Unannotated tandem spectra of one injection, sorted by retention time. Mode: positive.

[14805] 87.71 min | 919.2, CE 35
(303.0, 644) | (465.0, 232) | (757.1, 1000)

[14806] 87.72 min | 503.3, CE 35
(207.2, 36) | (211.1, 115) | (315.1, 1000) | (331.3, 82) | (333.3, 115) | (335.3, 70) | (447.4, 55) | (467.0, 31) | (475.3, 35) | (485.3, 341) | (486.5, 32) | (494.4, 48)

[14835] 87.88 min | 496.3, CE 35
(184.0, 1000) | (185.0, 204) | (478.5, 187) | (479.4, 631)

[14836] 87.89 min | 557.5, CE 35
(279.2, 55) | (280.3, 57) | (388.4, 63) | (402.4, 81) | (410.4, 71) | (415.4, 53) | (416.4, 140) | (424.4, 84) | (434.4, 58) | (438.4, 69) | (452.4, 96) | (460.5, 76) | (474.5, 77) | (488.5, 133) | (489.5, 49) | (502.6, 60) | (504.5, 219) | (505.3, 83) | (522.4, 971) | (523.5, 358) | (540.4, 1000) | (541.5, 327)

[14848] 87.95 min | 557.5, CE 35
(265.2, 44) | (279.3, 48) | (317.2, 39) | (331.3, 50) | (369.4, 48) | (387.3, 45) | (395.5, 40) | (401.4, 64) | (409.3, 54) | (415.5, 115) | (423.3, 67) | (433.3, 48) | (437.4, 49) | (451.4, 53) | (459.4, 62) | (465.4, 40) | (473.4, 54) | (487.3, 86) | (501.5, 46) | (503.4, 164) | (521.4, 947) | (539.4, 1000)

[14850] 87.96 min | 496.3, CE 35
(184.0, 1000) | (478.4, 565)

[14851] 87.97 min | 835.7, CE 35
(401.4, 105) | (459.5, 81) | (461.4, 94) | (475.4, 101) | (523.5, 97) | (537.6, 94) | (543.6, 123) | (545.5, 104) | (555.5, 185) | (557.5, 183) | (559.6, 122) | (577.6, 108) | (581.5, 110) | (591.6, 89) | (595.5, 134) | (629.5, 109) | (651.6, 160) | (665.6, 154) | (723.5, 131) | (781.5, 289) | (799.7, 500) | (817.7, 1000)

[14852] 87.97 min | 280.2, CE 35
(94.9, 252) | (95.9, 125) | (109.0, 143) | (123.0, 161) | (124.0, 160) | (137.0, 163) | (138.0, 192) | (151.0, 109) | (152.0, 135) | (166.1, 117) | (174.0, 111) | (178.1, 153) | (180.1, 120) | (188.1, 112) | (192.1, 134) | (195.0, 115) | (196.1, 222) | (209.0, 107) | (210.1, 279) | (224.2, 220) | (244.3, 720) | (262.1, 1000)

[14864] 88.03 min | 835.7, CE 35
(447.5, 101) | (461.4, 93) | (473.4, 74) | (509.5, 84) | (543.6, 100) | (555.4, 141) | (557.5, 151) | (559.5, 109) | (577.5, 84) | (581.6, 129) | (595.5, 106) | (615.5, 83) | (629.5, 83) | (651.5, 159) | (653.6, 102) | (665.5, 99) | (723.5, 121) | (737.7, 117) | (765.6, 83) | (781.7, 174) | (799.6, 484) | (817.6, 1000)

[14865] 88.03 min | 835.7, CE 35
(435.5, 105) | (447.4, 103) | (523.6, 117) | (543.6, 104) | (545.4, 124) | (555.4, 107) | (557.5, 125) | (559.4, 97) | (581.5, 234) | (595.5, 171) | (609.6, 109) | (629.6, 106) | (651.5, 209) | (653.6, 109) | (665.6, 101) | (723.6, 134) | (781.6, 184) | (782.7, 119) | (799.7, 493) | (800.7, 337) | (817.6, 1000) | (818.6, 586)

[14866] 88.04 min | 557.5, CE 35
(332.5, 72) | (370.3, 85) | (396.3, 94) | (402.4, 79) | (410.4, 109) | (415.5, 84) | (416.4, 165) | (417.4, 100) | (424.4, 99) | (425.4, 85) | (430.6, 76) | (439.4, 76) | (460.6, 79) | (474.4, 69) | (488.5, 179) | (489.5, 82) | (504.5, 185) | (505.4, 120) | (522.5, 1000) | (523.5, 837) | (540.4, 923) | (541.5, 825)

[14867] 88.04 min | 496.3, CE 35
(184.0, 1000) | (478.4, 587)

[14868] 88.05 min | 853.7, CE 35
(557.5, 62) | (647.5, 60) | (663.6, 33) | (665.7, 148) | (667.6, 133) | (681.6, 148) | (719.6, 36) | (737.6, 53) | (739.6, 37) | (753.5, 53) | (799.6, 79) | (817.6, 173) | (835.6, 1000)

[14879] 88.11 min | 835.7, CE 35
(447.4, 93) | (459.5, 93) | (461.5, 87) | (475.4, 70) | (523.4, 98) | (543.5, 113) | (545.5, 102) | (555.5, 115) | (557.5, 199) | (559.5, 85) | (563.5, 73) | (581.5, 152) | (591.5, 86) | (595.5, 122) | (609.5, 78) | (651.6, 183) | (665.5, 70) | (693.6, 75) | (723.5, 72) | (781.7, 174) | (799.6, 498) | (817.6, 1000)

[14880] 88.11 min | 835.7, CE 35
(447.3, 117) | (543.6, 109) | (545.5, 121) | (555.5, 107) | (557.6, 163) | (559.6, 120) | (581.5, 182) | (595.6, 121) | (651.7, 144) | (652.5, 97) | (665.5, 146) | (679.4, 108) | (693.6, 125) | (723.5, 106) | (737.6, 98) | (765.7, 107) | (781.6, 190) | (799.6, 536) | (800.6, 214) | (817.1, 103) | (817.7, 1000) | (818.7, 517)

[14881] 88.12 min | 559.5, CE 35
(279.4, 72) | (280.2, 59) | (387.7, 61) | (388.5, 90) | (402.4, 104) | (410.4, 80) | (415.6, 66) | (416.4, 126) | (424.4, 74) | (438.6, 96) | (460.4, 75) | (474.5, 84) | (488.4, 128) | (489.5, 67) | (502.5, 68) | (503.7, 78) | (504.5, 226) | (505.6, 76) | (522.4, 1000) | (523.5, 628) | (540.4, 937) | (541.4, 710)

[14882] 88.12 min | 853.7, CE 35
(463.4, 38) | (475.5, 44) | (557.5, 56) | (559.5, 35) | (573.6, 35) | (647.5, 80) | (649.6, 36) | (663.5, 54) | (665.6, 179) | (667.5, 191) | (681.5, 241) | (737.5, 59) | (739.6, 51) | (753.5, 83) | (781.7, 34) | (799.6, 122) | (817.8, 211) | (835.1, 160) | (835.8, 1000)

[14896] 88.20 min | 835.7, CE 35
(447.5, 85) | (459.4, 89) | (461.5, 97) | (509.4, 97) | (545.5, 132) | (557.6, 165) | (563.5, 90) | (581.5, 130) | (595.5, 117) | (629.6, 94) | (651.5, 156) | (652.5, 89) | (653.6, 101) | (665.5, 108) | (723.7, 116) | (765.5, 114) | (781.6, 191) | (782.5, 89) | (799.5, 477) | (800.6, 280) | (817.6, 1000) | (818.7, 473)

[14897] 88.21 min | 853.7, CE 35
(435.4, 33) | (475.4, 35) | (477.4, 32) | (531.4, 32) | (545.4, 32) | (557.6, 47) | (631.5, 39) | (647.7, 57) | (649.6, 38) | (663.6, 42) | (665.7, 151) | (667.6, 193) | (681.5, 172) | (683.4, 31) | (719.6, 34) | (737.5, 72) | (739.6, 48) | (753.7, 57) | (799.7, 90) | (817.7, 209) | (835.1, 116) | (835.7, 1000)

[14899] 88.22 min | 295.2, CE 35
(277.2, 1000)

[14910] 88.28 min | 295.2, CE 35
(277.2, 1000)

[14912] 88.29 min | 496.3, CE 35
(184.0, 1000) | (478.3, 746)

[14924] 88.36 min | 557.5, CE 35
(279.2, 58) | (369.3, 64) | (373.3, 48) | (383.4, 51) | (387.3, 67) | (395.3, 50) | (401.3, 57) | (409.4, 65) | (415.4, 131) | (419.4, 53) | (423.4, 90) | (433.4, 43) | (437.4, 68) | (451.5, 52) | (459.3, 61) | (465.5, 41) | (473.5, 45) | (487.5, 108) | (501.5, 52) | (503.5, 131) | (521.4, 902) | (539.4, 1000)

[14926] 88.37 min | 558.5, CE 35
(265.2, 74) | (279.3, 80) | (317.3, 62) | (369.4, 82) | (373.3, 58) | (383.3, 60) | (387.4, 96) | (401.4, 71) | (409.4, 86) | (415.4, 170) | (423.4, 131) | (437.3, 65) | (451.4, 67) | (459.4, 64) | (473.4, 78) | (487.4, 141) | (503.5, 147) | (504.6, 65) | (521.5, 1000) | (522.6, 328) | (539.5, 971) | (540.5, 341)

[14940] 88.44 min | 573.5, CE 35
(277.2, 52) | (385.4, 61) | (387.4, 151) | (401.4, 73) | (403.5, 35) | (437.4, 36) | (439.3, 53) | (457.4, 74) | (459.5, 47) | (473.5, 58) | (501.6, 31) | (519.5, 79) | (537.4, 168) | (555.5, 1000)

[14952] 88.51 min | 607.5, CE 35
(483.4, 31) | (491.3, 36) | (571.5, 46) | (589.4, 1000)

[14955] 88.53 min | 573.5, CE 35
(277.2, 38) | (385.4, 72) | (387.3, 237) | (401.5, 94) | (439.4, 37) | (457.3, 75) | (459.5, 38) | (473.4, 50) | (519.4, 104) | (537.4, 221) | (555.4, 1000)

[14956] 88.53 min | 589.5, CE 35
(241.2, 159) | (259.2, 71) | (277.2, 81) | (295.1, 72) | (319.2, 83) | (337.2, 56) | (399.4, 35) | (401.4, 35) | (403.4, 36) | (417.3, 60) | (473.4, 40) | (553.4, 76) | (571.4, 1000) | (589.1, 40)

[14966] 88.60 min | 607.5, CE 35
(483.3, 33) | (571.4, 57) | (589.5, 1000)

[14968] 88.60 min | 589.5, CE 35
(241.2, 161) | (259.2, 77) | (277.2, 65) | (293.2, 34) | (295.2, 81) | (319.3, 80) | (337.2, 31) | (399.4, 40) | (401.4, 42) | (403.3, 60) | (417.3, 64) | (553.5, 75) | (571.5, 1000) | (589.1, 36)

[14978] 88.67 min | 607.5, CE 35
(483.3, 31) | (491.3, 30) | (571.5, 48) | (589.4, 1000)

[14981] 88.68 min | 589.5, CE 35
(241.2, 149) | (259.2, 61) | (277.2, 70) | (295.1, 75) | (319.3, 82) | (337.2, 38) | (401.3, 36) | (403.4, 58) | (417.3, 71) | (459.5, 31) | (473.5, 33) | (475.3, 38) | (489.5, 37) | (535.3, 33) | (553.4, 84) | (571.4, 1000)

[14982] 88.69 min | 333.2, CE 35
(195.0, 76) | (315.2, 1000)

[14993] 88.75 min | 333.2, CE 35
(195.0, 70) | (315.1, 1000)

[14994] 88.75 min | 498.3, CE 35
(184.1, 116) | (186.0, 49) | (196.0, 34) | (204.2, 63) | (208.1, 34) | (277.1, 96) | (280.5, 57) | (281.1, 32) | (291.2, 38) | (324.9, 50) | (336.3, 76) | (344.0, 37) | (377.0, 46) | (414.0, 49) | (431.5, 80) | (439.1, 62) | (449.4, 162) | (467.2, 44) | (479.3, 190) | (480.4, 1000) | (481.2, 140)

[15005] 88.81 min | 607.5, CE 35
(277.2, 36) | (483.4, 46) | (491.4, 49) | (571.4, 43) | (589.4, 1000)

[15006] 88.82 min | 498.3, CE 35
(154.0, 44) | (184.0, 59) | (204.0, 113) | (275.3, 48) | (291.1, 55) | (318.8, 94) | (336.2, 92) | (344.1, 61) | (350.1, 68) | (398.7, 44) | (399.3, 150) | (400.1, 54) | (402.1, 80) | (403.3, 46) | (408.1, 47) | (421.5, 75) | (434.0, 45) | (449.4, 62) | (467.0, 94) | (467.7, 77) | (480.5, 1000) | (481.4, 95)

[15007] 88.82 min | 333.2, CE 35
(195.1, 93) | (315.1, 1000)

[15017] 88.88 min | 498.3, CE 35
(184.0, 102) | (185.0, 164) | (186.1, 126) | (191.1, 55) | (193.1, 40) | (246.1, 62) | (261.3, 107) | (277.3, 82) | (288.1, 47) | (293.3, 48) | (300.3, 41) | (319.5, 47) | (336.3, 71) | (396.3, 50) | (424.2, 49) | (449.5, 331) | (455.4, 44) | (467.1, 161) | (471.4, 71) | (478.5, 40) | (480.3, 1000) | (481.3, 281)

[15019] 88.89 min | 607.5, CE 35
(491.3, 56) | (571.5, 67) | (589.5, 1000)

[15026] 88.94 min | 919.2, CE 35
(303.0, 699) | (465.1, 203) | (757.1, 1000)

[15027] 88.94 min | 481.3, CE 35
(150.1, 65) | (207.1, 64) | (256.9, 112) | (275.1, 115) | (281.3, 118) | (293.1, 252) | (311.3, 72) | (333.4, 190) | (340.3, 206) | (345.4, 59) | (348.0, 53) | (353.5, 75) | (381.5, 51) | (386.8, 97) | (390.2, 67) | (393.3, 76) | (419.9, 74) | (431.5, 52) | (435.1, 52) | (445.4, 183) | (451.2, 58) | (463.2, 1000)

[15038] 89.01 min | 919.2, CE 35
(303.0, 742) | (465.1, 220) | (757.1, 1000)

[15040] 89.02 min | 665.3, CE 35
(277.3, 105) | (293.2, 78) | (325.5, 118) | (341.4, 113) | (352.5, 100) | (463.0, 85) | (472.9, 277) | (485.3, 123) | (492.5, 86) | (551.6, 351) | (552.4, 264) | (553.3, 78) | (578.1, 87) | (591.3, 82) | (598.3, 92) | (607.4, 116) | (608.4, 842) | (609.4, 446) | (628.5, 80) | (633.2, 75) | (647.2, 1000) | (648.3, 231)

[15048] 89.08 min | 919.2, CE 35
(303.0, 848) | (465.1, 219) | (757.1, 1000)

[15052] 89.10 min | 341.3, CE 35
(135.0, 33) | (172.9, 36) | (305.1, 47) | (323.2, 1000)

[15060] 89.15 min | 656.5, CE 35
(277.1, 148) | (311.5, 137) | (320.2, 164) | (323.1, 214) | (348.3, 111) | (389.2, 210) | (390.3, 157) | (399.5, 118) | (414.3, 101) | (485.3, 112) | (585.6, 126) | (587.7, 179) | (602.4, 118) | (603.4, 277) | (619.7, 364) | (620.7, 428) | (621.5, 281) | (628.2, 139) | (637.8, 565) | (638.6, 1000) | (639.5, 403) | (648.0, 104)

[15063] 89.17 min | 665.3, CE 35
(265.2, 41) | (277.3, 116) | (300.2, 43) | (301.0, 110) | (303.1, 36) | (309.2, 40) | (353.3, 43) | (471.1, 40) | (473.0, 124) | (492.3, 58) | (493.2, 38) | (535.2, 44) | (551.4, 87) | (552.5, 143) | (603.3, 35) | (607.2, 50) | (608.4, 334) | (609.4, 59) | (621.6, 35) | (646.3, 125) | (647.2, 1000) | (648.3, 309)

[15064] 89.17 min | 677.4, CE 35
(250.1, 67) | (331.1, 58) | (351.2, 101) | (365.2, 122) | (367.3, 118) | (431.5, 95) | (479.1, 72) | (505.4, 59) | (515.4, 90) | (522.9, 55) | (531.5, 98) | (535.4, 150) | (549.2, 113) | (577.3, 153) | (591.2, 100) | (605.8, 54) | (615.2, 90) | (633.5, 70) | (641.3, 243) | (644.5, 89) | (658.5, 211) | (659.3, 1000)

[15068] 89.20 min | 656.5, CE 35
(226.3, 107) | (277.3, 147) | (291.1, 109) | (293.2, 322) | (311.1, 131) | (329.4, 104) | (333.4, 111) | (382.3, 136) | (510.7, 110) | (524.5, 93) | (533.4, 102) | (571.4, 154) | (587.4, 117) | (589.6, 96) | (603.2, 805) | (610.2, 154) | (614.5, 197) | (620.6, 160) | (621.3, 625) | (637.4, 756) | (638.4, 1000) | (639.4, 437)

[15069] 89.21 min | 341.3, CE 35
(247.3, 33) | (305.2, 36) | (323.2, 1000)

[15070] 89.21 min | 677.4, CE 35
(337.1, 91) | (349.2, 105) | (365.3, 154) | (367.3, 168) | (385.0, 127) | (405.2, 81) | (433.2, 104) | (489.4, 155) | (505.3, 112) | (533.2, 99) | (547.7, 101) | (548.7, 112) | (549.5, 87) | (563.6, 148) | (589.4, 102) | (619.9, 100) | (640.3, 105) | (641.4, 132) | (646.7, 103) | (658.7, 457) | (659.6, 1000) | (660.7, 76)

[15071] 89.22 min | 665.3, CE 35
(220.6, 39) | (277.1, 148) | (291.2, 45) | (301.1, 45) | (321.3, 57) | (343.4, 33) | (353.2, 43) | (417.2, 37) | (473.1, 106) | (490.9, 33) | (496.1, 45) | (535.0, 71) | (552.4, 166) | (583.9, 34) | (607.5, 66) | (608.3, 229) | (609.4, 75) | (621.5, 33) | (632.5, 33) | (646.6, 139) | (647.3, 1000) | (648.3, 262)

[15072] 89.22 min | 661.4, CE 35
(333.2, 326) | (347.1, 35) | (349.2, 39) | (351.2, 524) | (352.3, 44) | (367.3, 119) | (503.4, 95) | (599.5, 32) | (625.5, 112) | (643.4, 1000) | (644.5, 359)

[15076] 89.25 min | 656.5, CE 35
(292.2, 192) | (293.3, 338) | (295.3, 195) | (333.2, 134) | (349.2, 243) | (351.2, 171) | (385.3, 123) | (388.4, 129) | (415.6, 140) | (465.0, 185) | (488.4, 274) | (497.4, 133) | (584.8, 333) | (585.7, 160) | (603.3, 670) | (612.4, 242) | (620.0, 228) | (620.9, 695) | (626.3, 131) | (637.6, 499) | (638.5, 1000) | (639.4, 583)

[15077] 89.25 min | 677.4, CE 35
(309.2, 90) | (349.1, 139) | (365.2, 146) | (367.3, 102) | (439.3, 75) | (491.4, 65) | (505.4, 112) | (547.5, 88) | (549.5, 90) | (563.4, 128) | (579.6, 87) | (589.5, 128) | (590.6, 65) | (617.2, 80) | (631.7, 87) | (640.5, 85) | (641.4, 302) | (649.6, 93) | (658.4, 166) | (659.4, 1000) | (660.1, 240) | (664.8, 93)

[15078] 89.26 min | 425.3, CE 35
(249.3, 30) | (293.2, 37) | (307.2, 64) | (332.6, 73) | (335.3, 41) | (353.3, 76) | (361.2, 32) | (371.3, 191) | (389.3, 375) | (407.2, 1000) | (408.1, 51)

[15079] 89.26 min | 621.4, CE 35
(238.1, 33) | (293.2, 176) | (567.4, 48) | (585.4, 185) | (603.4, 1000) | (604.4, 40)

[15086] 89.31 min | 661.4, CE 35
(333.3, 251) | (351.2, 723) | (367.1, 66) | (503.2, 77) | (517.4, 34) | (625.5, 94) | (643.4, 1000) | (644.6, 180)

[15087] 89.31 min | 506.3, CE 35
(291.3, 35) | (365.4, 644) | (445.3, 36) | (488.2, 1000)

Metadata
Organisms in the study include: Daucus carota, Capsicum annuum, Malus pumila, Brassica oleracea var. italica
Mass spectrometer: LTQ-FT (Thermo Fisher Scientific)
This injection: tissue: fruit; organism: Solanum melongena; isolate: KDRI2022_SE62_KP006
Title: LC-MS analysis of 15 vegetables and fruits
